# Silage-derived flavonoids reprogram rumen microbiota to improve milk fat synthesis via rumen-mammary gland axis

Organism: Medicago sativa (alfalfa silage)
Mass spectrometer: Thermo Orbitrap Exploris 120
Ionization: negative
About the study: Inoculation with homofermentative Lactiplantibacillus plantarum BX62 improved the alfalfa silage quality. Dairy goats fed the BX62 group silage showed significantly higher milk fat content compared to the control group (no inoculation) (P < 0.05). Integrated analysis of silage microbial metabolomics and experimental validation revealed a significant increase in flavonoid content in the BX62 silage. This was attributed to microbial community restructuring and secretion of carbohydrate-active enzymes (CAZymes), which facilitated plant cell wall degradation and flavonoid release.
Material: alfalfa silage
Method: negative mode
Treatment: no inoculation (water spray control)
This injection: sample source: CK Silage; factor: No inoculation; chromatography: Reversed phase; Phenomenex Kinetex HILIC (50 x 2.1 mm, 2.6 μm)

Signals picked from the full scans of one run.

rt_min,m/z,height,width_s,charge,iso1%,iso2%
2.82,609.144,1.0e6,4,-,-,-
2.82,989.180,9.5e5,3,1,49,-
2.83,243.159,1.8e6,3,-,-,-
2.83,605.243,1.3e6,5,-,-,-
2.83,184.097,1.2e6,7,-,-,-
2.83,295.081,1.0e6,3,-,-,-
2.83,229.097,9.7e5,5,-,-,-
2.83,115.003,5.5e6,6,-,-,-
2.83,368.170,4.7e6,4,1,21,-
2.83,285.169,1.4e6,4,-,-,-
2.83,609.180,9.1e5,6,-,-,-
2.84,317.029,5.2e6,3,1,15,-
2.84,273.087,4.7e6,5,1,18,-
2.84,443.118,4.5e6,5,1,22,-
2.84,171.065,3.4e6,4,-,-,-
2.84,151.039,3.4e6,3,-,-,-
2.84,653.206,3.3e6,5,1,33,-
2.84,71.013,2.4e6,6,-,-,-
2.84,393.129,2.0e6,4,-,-,-
2.84,555.076,1.9e6,3,1,31,-
2.84,225.148,1.6e6,2,-,-,-
2.84,434.195,1.4e6,3,-,-,-
2.84,390.151,1.2e6,6,-,-,-
2.84,439.207,1.2e6,3,-,-,-
2.84,515.165,1.1e6,5,-,-,-
2.84,477.174,1.1e6,3,-,-,-
2.84,263.149,4.5e6,5,1,14,-
2.84,181.050,3.9e6,3,-,-,-
2.84,233.102,3.6e6,5,1,11,-
2.84,228.123,2.7e6,5,-,-,-
2.84,585.086,2.3e6,2,1,30,-
2.84,502.133,1.8e6,4,-,-,-
2.84,137.060,1.7e6,3,-,-,-
2.84,377.049,9.5e5,6,-,-,-
2.84,615.180,9.1e5,2,-,-,-
2.85,279.123,4.0e6,3,1,16,-
2.85,685.138,2.0e6,3,1,42,-
2.85,377.134,1.6e6,4,-,-,-
2.85,289.001,1.1e6,4,-,-,-
2.85,184.076,1.1e6,4,-,-,-
2.86,409.196,2.3e6,3,1,21,-
2.86,623.231,1.6e6,3,-,-,-
2.86,305.113,7.1e6,3,1,15,-
2.86,445.206,2.9e6,3,1,23,46
2.86,340.078,2.8e6,3,2,34,-
2.86,484.253,2.3e6,3,1,25,-
2.86,551.248,2.1e6,3,1,29,-
2.86,697.231,2.1e6,5,1,32,-
2.86,317.114,1.7e6,3,-,-,-
2.86,791.237,1.7e6,3,1,42,-
2.86,203.105,1.4e6,5,-,-,-
2.86,865.274,1.4e6,5,1,44,-
2.86,452.133,1.2e6,3,-,-,-
2.86,463.160,1.1e6,7,-,-,-
2.87,251.055,5.2e6,5,1,14,-
2.87,348.147,4.9e6,4,1,18,-
2.87,297.097,4.0e6,3,-,-,-
2.87,467.202,3.9e6,4,1,22,-
2.87,387.106,3.5e6,4,1,25,-
2.87,277.128,2.5e6,3,-,-,-
2.87,588.300,2.4e6,3,1,34,-
2.87,436.081,2.0e6,3,2,41,-
2.87,480.186,1.7e6,3,-,-,-
2.87,421.163,1.6e6,3,-,-,-
2.87,529.182,1.5e6,3,-,-,-
2.87,121.065,1.4e6,3,-,-,-
2.87,454.170,1.3e6,3,-,-,-
2.87,418.206,1.1e6,3,-,-,-
2.87,677.243,1.0e6,3,-,-,-
2.87,650.280,9.1e5,3,-,-,-
2.87,227.128,6.4e6,3,1,22,-
2.87,209.044,6.1e6,4,1,13,-
2.87,419.133,3.4e6,4,1,24,-
2.87,453.045,1.8e6,4,-,-,-
2.87,294.097,1.8e6,5,-,-,-
2.87,507.148,1.5e6,5,-,-,-
2.87,433.112,1.4e6,4,-,-,-
2.87,417.153,1.4e6,7,-,-,-
2.87,261.043,1.4e6,4,-,-,-
2.87,230.139,1.3e6,10,-,-,-
2.87,737.190,1.3e6,4,-,-,-
2.87,478.181,1.2e6,5,-,-,-
2.87,451.159,1.2e6,2,-,-,-
2.87,333.108,1.1e6,10,-,-,-
2.87,807.231,1.1e6,5,1,50,-
2.87,292.082,1.1e6,12,-,-,-
2.87,158.118,9.2e5,6,-,-,-
2.87,359.134,9.1e5,3,-,-,-
2.88,245.138,5.3e6,5,1,13,-
2.88,340.060,1.8e6,3,2,40,-
2.88,214.108,1.6e6,6,-,-,-
2.88,513.175,1.3e6,4,-,-,-
2.88,541.205,1.3e6,4,-,-,-
2.88,561.253,1.1e6,4,-,-,-
2.88,579.206,1.0e6,3,-,-,-
2.88,599.131,9.7e5,2,-,-,-
2.89,361.127,2.4e6,2,-,-,-
2.89,357.096,2.3e6,3,-,-,-
2.89,681.127,1.6e6,3,1,46,-
2.89,393.115,1.2e6,2,-,-,-
